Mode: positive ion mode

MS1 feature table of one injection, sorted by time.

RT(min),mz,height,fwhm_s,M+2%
9.97,420.318,8.8e4,12,-
9.97,399.250,7.4e4,33,-
9.97,272.980,7.3e4,21,-
9.97,552.046,6.7e4,7,-
10.00,306.058,2.3e5,9,-
10.00,190.047,2.2e5,13,-
10.00,250.998,2.1e5,18,-
10.00,896.861,1.7e5,9,-
10.00,311.068,1.4e5,9,-
10.00,184.053,8.3e4,25,-
10.00,363.075,8.1e4,10,-
10.00,128.143,7.6e4,25,-
10.00,362.071,7.2e4,24,-
10.00,301.052,6.8e4,24,-
10.00,266.106,6.6e4,48,-
10.00,238.092,6.3e4,12,-
10.00,367.004,6.0e4,12,-
10.00,262.092,4.7e4,16,-
10.00,96.044,4.7e4,109,-
10.00,398.050,4.2e4,12,-
10.02,140.011,4.7e5,12,-
10.02,367.016,4.6e5,12,-
10.02,353.020,2.5e5,10,-
10.02,375.001,2.3e5,12,-
10.02,346.070,1.5e5,12,-
10.02,166.063,1.3e5,7,-
10.02,155.010,1.3e5,7,-
10.02,561.012,1.2e5,10,-
10.02,896.961,1.0e5,18,-
10.02,405.001,1.0e5,10,-
10.02,71.073,8.8e4,15,-
10.02,352.023,8.7e4,10,-
10.02,390.962,8.0e4,9,-
10.02,210.977,7.9e4,9,-
10.02,259.113,6.4e4,9,-
10.02,480.103,5.8e4,9,-
10.02,463.088,5.7e4,16,-
10.02,176.962,4.9e4,10,-
10.02,428.176,4.8e4,13,-
10.05,388.998,1.6e5,15,-
